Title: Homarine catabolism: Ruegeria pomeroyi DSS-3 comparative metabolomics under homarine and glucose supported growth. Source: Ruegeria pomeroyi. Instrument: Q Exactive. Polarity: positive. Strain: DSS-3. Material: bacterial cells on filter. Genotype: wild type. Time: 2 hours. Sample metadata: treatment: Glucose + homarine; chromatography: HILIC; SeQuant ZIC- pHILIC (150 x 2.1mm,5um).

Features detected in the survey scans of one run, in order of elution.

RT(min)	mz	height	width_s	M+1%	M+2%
9.62	527.5555	3.0e4	21	-	-
9.62	183.9960	2.6e4	48	-	-
9.62	119.0838	2.3e4	23	-	-
9.63	450.0478	1.6e5	37	-	-
9.63	718.0215	1.2e5	55	-	-
9.63	311.5483	9.0e4	28	-	-
9.63	365.5504	8.5e4	32	-	-
9.63	471.5569	7.8e4	19	-	-
9.63	664.0577	7.6e4	29	-	-
9.63	344.0413	7.4e4	34	-	-
9.63	708.0731	6.4e4	33	-	-
9.63	472.5556	6.0e4	18	-	-
9.63	169.0721	5.8e4	18	-	-
9.63	712.5677	5.3e4	18	-	-
9.63	367.5472	5.0e4	8	-	-
9.63	156.0325	4.0e4	22	-	-
9.63	738.5694	3.2e4	22	-	-
9.63	710.5700	2.6e4	18	-	-
9.63	154.0443	2.3e4	64	-	-
9.63	524.5597	2.2e4	12	-	-
9.63	725.0490	1.9e4	22	-	-
9.63	217.0887	1.5e4	9	-	-
9.65	283.0498	1.5e5	40	-	-
9.65	364.5517	6.8e4	30	-	-
9.65	416.5561	5.1e4	21	-	-
9.66	420.5503	1.1e5	23	-	-
9.66	714.5648	5.7e4	23	-	-
9.66	551.5608	4.4e4	16	-	-
9.66	878.0666	4.2e4	31	-	-
9.66	187.1442	3.8e4	113	-	-
9.66	548.0656	3.2e4	28	-	-
9.66	114.0553	2.0e4	5	-	-
9.66	243.2069	2.0e4	7	-	-
9.66	191.1108	1.8e4	9	-	-
9.66	286.0448	1.8e4	6	-	-
9.68	366.5488	7.8e4	25	-	-
9.68	473.5539	5.4e4	31	-	-
9.68	452.0448	4.7e4	31	-	-
9.68	106.0529	3.9e4	7	-	-
9.68	577.5624	2.9e4	25	-	-
9.68	606.5604	1.9e4	18	-	-
9.70	606.0617	1.6e5	30	-	-
9.70	549.0648	8.6e4	26	-	-
9.70	604.0646	8.5e4	31	-	-
9.70	720.0560	8.4e4	34	-	-
9.70	526.5570	3.5e4	24	-	-
9.70	817.0751	2.6e4	21	-	-
9.70	111.0668	2.4e4	24	-	-
9.70	872.5742	2.0e4	12	87	-
9.70	173.1286	1.8e4	14	-	-
9.71	608.0590	1.2e5	27	-	-
9.71	417.5547	1.1e5	30	-	-
9.71	656.0698	9.9e4	32	-	-
9.71	421.5486	6.5e4	23	-	-
9.71	392.0511	6.0e4	27	-	-
9.71	819.0722	3.7e4	32	-	-
9.71	165.1023	2.4e4	19	-	-
9.71	742.5632	2.2e4	9	-	-
9.71	115.9578	2.2e4	9	-	-
9.71	502.0515	2.1e4	12	-	-
9.71	152.0706	1.7e4	7	-	-
9.73	98.0718	1.6e5	4	-	-
9.73	445.0548	1.4e5	32	-	-
9.73	198.0106	9.3e4	68	-	-
9.73	117.0662	8.3e4	7	-	-
9.73	112.0873	7.9e4	4	-	-
9.73	111.0920	7.9e4	4	-	-
9.73	140.0818	7.3e4	4	-	-
9.73	168.0691	6.6e4	8	-	-
9.73	122.0715	5.8e4	13	-	-
9.73	310.5499	5.7e4	26	-	-
9.73	109.0764	4.2e4	7	-	-
9.73	200.0076	3.8e4	50	-	-
9.73	127.0868	3.7e4	13	-	-
9.73	294.1294	3.4e4	21	-	-
9.73	158.9811	3.4e4	22	-	-
9.73	115.0505	2.9e4	14	-	-
9.73	390.0543	2.7e4	23	-	-
9.73	182.0332	2.7e4	6	-	-
9.73	100.0874	2.4e4	12	-	-
9.73	731.9994	2.3e4	51	-	-
9.73	211.9843	2.0e4	5	-	-
9.73	121.0760	1.9e4	12	-	-
9.74	339.0483	1.3e5	34	-	-
9.74	821.0694	4.4e4	32	-	-
9.74	601.0694	2.8e4	32	-	-
9.74	733.9953	2.4e4	50	-	-
9.74	199.1694	1.7e4	7	-	-
9.76	148.0969	5.5e4	19	-	-
9.76	504.0122	1.6e4	15	-	-
9.77	179.1624	2.0e4	66	-	-
9.77	329.2800	1.9e4	16	-	-
9.79	343.0056	2.9e4	50	-	-
9.79	314.5439	2.8e4	8	-	-
9.80	60.0582	1.5e5	27	8	-
9.80	169.0356	1.0e5	12	-	-
9.80	179.1260	2.4e4	54	-	-
9.82	104.0373	2.1e4	38	-	-
9.82	142.0801	1.7e4	6	-	-
9.84	209.0429	3.0e4	23	-	-
9.84	216.0954	1.6e4	13	-	-
9.84	137.1074	1.6e4	13	-	-
9.85	248.1257	3.3e4	11	-	-
9.85	213.0937	2.5e4	24	-	-
9.85	198.1279	2.3e4	36	-	-
9.85	337.0810	1.9e4	11	-	-
9.85	215.0877	1.9e4	18	-	-
9.85	208.1696	1.8e4	6	-	-
9.85	122.5473	1.7e4	9	-	-
9.85	150.0914	1.7e4	69	-	-
9.85	188.0920	1.6e4	8	-	-
9.87	230.1023	5.8e4	10	-	-
9.87	269.1109	3.4e4	20	-	-
9.87	123.0807	3.1e4	61	-	-
9.87	307.0832	2.6e4	12	-	-
9.87	556.5339	2.4e4	15	-	-
9.87	170.1004	1.9e4	8	-	-
9.88	184.0969	4.2e4	9	-	-
9.88	367.0716	2.2e4	13	-	-
9.90	156.9841	7.0e4	47	-	-
9.90	211.9843	2.3e4	10	-	-
9.93	106.0527	2.4e4	6	-	-
9.93	475.2972	2.0e4	20	-	-
9.94	228.2323	2.7e4	56	-	-
9.94	154.1227	2.3e4	32	-	-
9.94	269.9764	2.0e4	12	-	-
9.96	60.0582	1.4e5	26	-	-
9.96	391.9605	3.5e4	32	-	-
9.96	171.1380	2.1e4	43	-	-
9.96	128.1071	1.8e4	27	-	-
9.96	245.0956	1.8e4	5	-	-
9.96	271.0924	1.6e4	7	-	-
9.98	89.0351	5.4e4	17	-	-
9.98	106.0524	2.7e4	6	-	-
9.98	351.0311	2.4e4	7	-	-
9.98	826.1277	2.3e4	13	-	-
9.98	144.1383	1.8e4	14	-	-
9.99	140.0108	8.2e4	8	-	-
9.99	141.0005	7.7e4	242	-	-
9.99	173.0210	4.5e4	8	-	-
9.99	429.0090	3.1e4	6	-	-
9.99	162.1126	2.9e4	14	-	-
9.99	344.0907	2.3e4	9	-	-
9.99	243.0864	2.2e4	5	-	-
9.99	193.1336	1.9e4	77	-	-
10.01	144.0786	1.4e5	12	-	-
10.01	116.0709	1.3e5	12	-	-
10.01	279.1187	5.2e4	13	-	-
10.01	158.0813	2.9e4	16	-	-
10.01	125.0428	2.3e4	7	-	-
10.01	348.9801	2.3e4	7	-	-
10.01	208.1697	2.0e4	61	-	-
10.01	400.2441	1.6e4	18	-	-
10.02	269.0397	1.4e5	7	-	-
10.02	332.1452	1.2e5	7	15	-
10.02	291.0215	7.2e4	7	-	-
10.02	204.0867	6.7e4	9	-	-
10.02	325.0350	5.4e4	9	-	-
10.02	82.0532	5.0e4	19	-	-
10.02	346.0546	3.2e4	9	-	-
10.02	185.0446	2.5e4	7	-	-
10.02	287.1236	2.3e4	7	-	-
10.02	110.0604	2.1e4	8	-	-
10.02	123.1169	2.1e4	39	-	-
10.02	152.0568	1.9e4	12	-	-
10.02	203.1025	1.9e4	10	-	-
10.02	313.1757	1.8e4	14	-	-
10.02	180.1019	1.8e4	6	-	-
10.04	385.1288	1.6e5	10	16	-
10.04	244.1179	5.8e4	9	-	-
10.04	250.9878	5.7e4	10	-	-
10.04	159.0765	4.7e4	13	-	-
10.04	226.1074	3.4e4	18	-	-
10.04	150.0268	3.1e4	55	-	-
10.04	336.3260	3.0e4	26	-	-
10.04	261.0968	2.9e4	10	-	-
10.04	256.2635	2.9e4	30	-	-
10.04	111.0669	2.5e4	13	-	-
10.04	109.1015	2.2e4	85	-	-
10.04	166.0499	2.1e4	20	-	-
10.04	355.3682	1.7e4	23	-	-
10.04	65.0267	1.7e4	72	-	-
10.04	239.1284	1.6e4	7	-	-
10.05	256.1656	3.0e4	12	-	-
10.05	155.0872	2.8e4	7	-	-
10.05	203.0526	2.5e4	8	-	-
10.05	234.1853	2.3e4	14	-	-
10.05	85.0515	2.2e4	64	-	-
10.05	199.1693	2.2e4	20	-	-
10.05	172.0968	2.1e4	33	-	-
10.05	115.0950	1.9e4	29	-	-
10.05	154.0864	1.9e4	37	-	-
10.05	148.0346	1.9e4	15	-	-
10.05	98.0734	1.7e4	13	-	-
10.05	152.1071	1.7e4	12	-	-
10.07	117.1138	8.6e4	8	-	-
10.07	153.0902	8.4e4	7	-	-
10.07	349.9943	2.5e4	7	-	-
10.07	98.9192	2.0e4	6	-	-
10.07	198.8622	1.7e4	10	-	-
10.07	347.0170	1.7e4	7	-	-
10.07	284.0989	1.6e4	16	-	-
10.07	420.3318	1.6e4	20	-	-
10.07	248.1131	1.5e4	7	-	-
10.08	82.9455	8.1e4	7	-	-
10.08	292.0355	6.9e4	11	-	-
10.08	96.9223	5.2e4	8	-	-
10.08	138.9066	3.2e4	5	-	-
10.08	294.0323	2.4e4	11	-	-
10.08	140.9034	2.2e4	4	-	-
10.08	106.0525	2.2e4	5	-	-
10.08	351.9912	1.9e4	7	-	-
10.08	552.8706	1.8e4	15	-	-
10.10	284.1968	2.0e4	61	-	-
10.10	119.0836	1.9e4	22	-	-
10.10	166.0863	1.6e4	16	-	-
10.10	196.8652	1.6e4	10	-	-
10.12	263.1238	1.2e5	9	-	-
10.12	168.0769	3.6e4	13	-	-
10.12	140.9591	3.5e4	44	-	-
10.13	128.0569	3.6e4	11	-	-
10.13	180.0866	2.1e4	18	-	-
10.13	469.9380	2.0e4	20	-	-
10.13	111.0394	1.8e4	17	-	-
10.15	266.0999	2.9e4	24	-	-
10.16	238.1074	9.6e4	10	17	-
10.16	474.8937	3.7e4	24	-	-
10.16	146.1176	3.6e4	14	-	-
10.16	322.1068	2.6e4	13	-	-
10.16	155.1179	1.7e4	59	-	-
10.16	336.8613	1.6e4	10	-	-
10.18	105.0677	2.1e4	21	-	-
10.18	360.3236	1.9e4	15	-	-
10.20	203.0152	7.7e4	11	-	-
10.21	270.1183	2.4e4	12	-	-
10.23	275.0737	6.5e4	10	-	-
10.24	192.0867	9.6e4	10	-	-
10.24	122.0814	4.2e4	37	-	-
10.26	182.0480	2.5e4	52	-	-
10.26	242.0634	2.3e4	9	-	-
10.26	339.2641	1.9e4	60	-	-
10.28	106.0866	1.5e5	52	-	-
10.28	106.0529	3.0e4	60	-	-
10.28	384.3584	1.6e4	23	-	-
10.28	277.0958	1.6e4	12	-	-
10.29	277.1394	9.1e4	10	-	-
10.29	159.1573	7.3e4	38	-	-
10.29	123.1167	2.1e4	7	-	-
10.31	236.0726	4.2e4	60	-	-
10.31	352.9089	2.1e4	19	-	-
10.32	97.9918	1.1e5	19	-	-
10.32	666.1318	1.9e4	19	-	-
10.34	87.0923	1.6e5	5	-	-
10.34	112.0873	1.4e5	4	-	-
10.34	73.0767	1.3e5	4	-	-
10.34	95.0609	1.2e5	73	-	-
10.34	117.0661	1.2e5	4	-	-
10.34	140.0818	9.3e4	4	-	-
10.34	111.0920	9.1e4	4	-	-
10.34	113.0713	9.0e4	8	-	-
10.34	110.0717	8.6e4	5	-	-
10.34	103.0871	8.4e4	4	-	-
10.34	131.0816	8.4e4	4	-	-
10.34	122.0716	8.3e4	4	-	-
10.34	124.0871	7.5e4	4	-	-
10.34	126.1028	7.3e4	6	-	-
10.34	126.0664	7.2e4	4	-	-
10.34	125.0823	6.9e4	5	-	-
10.34	114.0665	6.9e4	4	-	-
10.34	156.9907	6.5e4	7	-	-
10.34	115.0869	6.0e4	4	-	-
10.34	89.0715	5.9e4	16	-	-
10.34	145.0972	5.9e4	9	-	-
10.34	69.0455	5.5e4	7	-	-
10.34	109.0764	5.4e4	4	-	-
10.34	102.0666	5.4e4	4	-	-
10.34	127.0868	5.2e4	9	-	-
10.34	154.0975	5.0e4	6	-	-
10.34	85.0766	4.8e4	14	-	-
10.34	100.0510	4.6e4	4	-	-
10.34	128.0820	4.5e4	5	-	-
10.34	146.0924	4.2e4	4	-	-
10.34	150.1026	3.6e4	9	-	-
10.34	85.0402	3.5e4	5	-	-
10.34	130.0500	3.5e4	15	-	-
10.34	141.0659	3.5e4	6	-	-
10.34	96.0561	3.2e4	4	-	-
10.34	127.0503	2.9e4	13	-	-
10.34	157.0973	2.8e4	10	-	-
10.34	99.0922	2.6e4	5	-	-
10.34	152.0819	2.4e4	6	-	-
10.34	130.0612	2.3e4	38	-	-
10.34	206.1025	2.2e4	29	-	-
10.34	142.0802	2.1e4	20	-	-
10.34	108.0569	1.9e4	21	-	-
10.34	101.0350	1.8e4	24	-	-
10.34	151.0866	1.8e4	38	-	-
10.36	810.1326	3.3e4	18	50	-
10.36	332.0754	2.9e4	11	-	-
10.37	253.0295	2.2e4	11	-	-
10.37	123.1170	2.1e4	13	-	-
10.37	147.0736	1.8e4	15	-	-
10.37	210.0583	1.8e4	50	-	-
10.39	171.0735	4.5e4	12	-	-
10.39	215.0375	2.3e4	14	-	-
10.39	129.0409	2.2e4	17	-	-
10.39	385.0987	2.1e4	16	-	-
10.39	231.0475	1.6e4	8	-	-
10.41	164.0294	1.1e5	14	-	-
10.41	349.1177	4.5e4	18	-	-
10.41	265.0852	4.0e4	12	-	-
10.41	122.5473	2.1e4	46	-	-
10.42	205.0683	5.9e4	13	-	-
10.42	189.9849	3.0e4	14	-	-
10.42	147.9837	1.8e4	59	-	-
10.42	180.0034	1.6e4	12	-	-
10.44	198.0430	4.2e4	13	-	-
10.44	105.0680	2.0e4	38	-	-
10.44	124.0759	1.7e4	73	-	-
10.46	130.0499	3.9e4	20	-	-
10.46	60.0673	2.3e4	8	-	-
10.47	128.0708	4.5e4	13	-	-
10.47	157.1700	2.8e4	82	-	-
10.47	291.1186	2.7e4	14	-	-
10.47	313.1006	2.2e4	10	-	-
10.49	213.0846	1.5e5	10	-	-
10.49	250.1779	2.8e4	57	-	-
10.49	173.1286	2.0e4	43	-	-
10.50	174.0761	1.2e5	11	-	-
10.52	60.0582	1.3e5	12	10	-
10.52	235.0666	2.4e4	12	-	-
10.52	313.1197	1.8e4	10	-	-
10.52	124.0414	1.6e4	37	-	-
10.53	233.0632	9.3e4	18	-	-
10.53	189.0870	4.6e4	12	-	-
10.53	416.8470	2.8e4	28	-	-
10.55	242.2227	3.8e4	49	-	-
10.55	279.9027	1.6e4	42	-	-
10.57	478.8652	2.8e4	59	-	-
10.57	137.9839	2.1e4	45	-	-
10.58	105.0427	6.0e4	67	-	-
10.60	254.0883	1.3e5	10	10	-
10.60	218.9364	4.6e4	47	-	-
10.60	144.9275	3.8e4	53	-	-
10.60	230.1135	2.1e4	8	-	-
10.60	382.8770	1.7e4	43	-	-
10.60	166.0863	1.6e4	43	-	-
10.62	128.9536	1.5e5	46	-	-
10.62	201.1962	1.4e5	49	14	-
10.62	400.8875	6.6e4	58	29	-
10.62	146.0812	4.4e4	11	-	-
10.62	176.0918	4.4e4	53	-	-
10.62	396.9161	4.4e4	39	-	-
10.62	292.0442	2.5e4	11	-	-
10.63	92.0711	2.3e4	52	-	-
10.63	294.9725	2.0e4	27	-	-
10.63	84.0814	1.9e4	13	-	-
10.65	130.0864	1.6e5	12	-	-
10.65	300.8848	1.9e4	20	-	-
10.66	62.9825	6.4e4	69	-	-
10.66	356.8803	4.6e4	33	34	-
10.66	272.1427	2.0e4	34	-	-
10.66	123.1170	1.7e4	28	-	-
10.68	278.9031	9.0e4	48	-	-
10.68	78.9563	2.2e4	55	-	-
10.70	316.1883	6.4e4	57	-	-
10.71	261.0581	6.3e4	15	-	-
10.71	259.1289	5.6e4	10	-	-
10.71	399.8909	2.1e4	57	-	-
10.73	138.0883	7.7e4	12	-	-
10.73	288.0649	2.3e4	10	-	-
10.75	294.8770	2.3e4	40	-	-
10.76	132.1020	3.0e4	83	-	-
10.76	180.0516	2.7e4	13	-	-
10.76	115.0869	1.6e4	19	-	-
10.78	552.8708	2.0e4	37	-	-
10.78	338.8700	2.0e4	46	-	-
10.79	263.0738	3.0e4	18	-	-
10.79	202.0336	2.1e4	10	-	-
10.79	178.0711	1.6e4	9	-	-
10.81	134.0813	1.1e5	13	-	-
10.81	155.1543	4.6e4	57	-	-
10.81	271.1400	3.4e4	12	-	-
10.81	130.0632	3.2e4	8	-	-
10.81	475.8932	1.7e4	25	-	-
10.83	122.0270	2.2e4	58	-	-
10.83	317.1918	1.6e4	19	-	-
10.83	222.0972	1.6e4	7	-	-
10.84	100.1125	9.2e4	92	-	-
10.84	334.0985	5.5e4	13	-	-
10.84	235.0805	4.0e4	55	-	-
10.84	124.0411	1.9e4	18	-	-
10.84	269.9752	1.8e4	11	-	-
10.86	261.1210	9.1e4	57	-	-
10.86	254.0011	5.7e4	12	-	-
10.86	247.9932	4.6e4	11	-	-
10.86	328.0904	3.8e4	10	-	-
10.86	368.1118	3.1e4	11	-	-
10.86	277.0962	1.9e4	37	-	-
10.88	130.0499	1.5e5	4	-	-
